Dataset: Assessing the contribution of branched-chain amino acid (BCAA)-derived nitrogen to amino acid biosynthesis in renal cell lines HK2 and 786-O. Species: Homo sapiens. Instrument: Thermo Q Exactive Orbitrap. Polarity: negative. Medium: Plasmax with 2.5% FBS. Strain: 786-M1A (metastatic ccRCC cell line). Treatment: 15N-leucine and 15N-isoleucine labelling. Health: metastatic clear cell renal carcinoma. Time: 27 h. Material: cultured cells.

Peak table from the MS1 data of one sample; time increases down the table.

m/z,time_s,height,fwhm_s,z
125.900,158,3.2e5,24,-
388.147,158,3.1e5,5,-
181.070,158,3.0e5,8,-
246.077,158,2.5e5,4,-
117.055,158,2.3e5,6,-
165.071,158,1.2e5,5,-
178.051,158,1.1e5,6,-
198.864,158,1.1e5,29,-
460.327,158,1.0e5,5,-
263.008,158,9.3e4,5,-
158.082,158,8.7e4,9,-
226.108,158,7.4e4,9,-
139.077,158,6.3e4,10,-
402.192,159,9.1e5,5,1
245.056,159,4.8e5,7,-
87.008,159,4.1e5,5,-
146.028,159,3.4e5,5,-
134.047,159,2.6e5,6,-
273.083,159,2.3e5,5,-
454.316,159,1.8e5,7,-
137.035,159,1.8e5,10,-
80.917,159,1.5e5,10,-
192.033,159,1.3e5,5,-
272.014,159,7.9e4,6,-
433.116,159,7.8e4,5,-
227.128,159,6.5e4,10,-
107.050,160,1.7e5,264,-
162.023,160,9.5e4,6,-
268.059,161,9.0e5,10,1
311.028,161,2.2e5,9,-
435.024,161,2.0e5,9,-
78.919,161,1.2e5,28,-
416.992,161,1.1e5,5,-
170.082,161,9.9e4,54,-
456.985,161,8.0e4,5,-
121.065,161,5.8e4,18,-
141.011,161,5.1e4,5,-
87.008,163,7.4e5,14,-
213.078,163,1.4e5,257,-
219.184,163,9.0e4,55,-
88.048,163,8.1e4,244,-
110.024,163,7.2e4,210,-
94.993,164,7.4e4,9,-
89.024,165,4.4e5,6,-
76.970,165,2.1e5,12,-
80.917,165,1.4e5,13,-
88.040,165,1.0e5,8,-
143.915,165,6.2e4,30,-
203.834,166,1.8e5,168,-
155.071,166,7.0e4,195,-
130.050,168,2.0e5,9,-
424.174,168,5.6e4,15,-
426.285,169,2.7e5,23,-
207.829,169,9.5e4,49,-
218.070,169,9.4e4,8,-
218.117,169,9.0e4,7,-
134.865,169,6.6e4,19,-
218.139,169,5.9e4,16,-
132.867,170,1.1e5,39,-
459.195,170,8.5e4,9,-
452.013,170,7.0e4,17,-
302.059,170,6.3e4,10,-
182.012,170,5.8e4,13,-
240.085,172,5.1e5,18,1
189.033,172,2.3e5,18,-
146.082,172,2.0e5,16,-
346.048,172,1.2e5,17,-
195.033,172,6.9e4,14,-
155.046,172,5.5e4,20,-
437.213,173,8.3e5,10,1
281.098,173,8.2e5,16,1
303.080,173,2.5e5,16,-
300.027,173,2.2e5,14,-
298.029,173,1.9e5,16,1
88.040,173,1.6e5,18,-
262.066,173,1.6e5,17,1
219.100,173,1.2e5,13,-
132.012,173,1.2e5,16,-
318.027,173,7.3e4,14,-
322.076,174,2.4e5,16,1
427.288,174,6.8e4,21,-
244.099,174,5.2e4,14,-
392.068,176,4.6e5,16,1
128.035,176,2.9e5,13,-
218.114,176,1.8e5,16,-
368.031,176,1.0e5,18,-
221.149,176,9.5e4,216,-
470.044,176,6.6e4,16,-
321.080,176,6.2e4,14,-
105.936,177,6.3e5,23,-
125.900,177,2.3e5,25,-
205.832,177,2.1e5,167,-
110.975,177,1.8e5,17,-
130.050,178,3.2e5,11,-
138.019,180,5.8e5,13,-
129.092,180,5.3e5,10,-
180.033,180,6.5e4,25,-
103.999,182,4.7e5,54,-
82.954,182,2.4e5,11,-
243.080,183,1.7e5,17,1
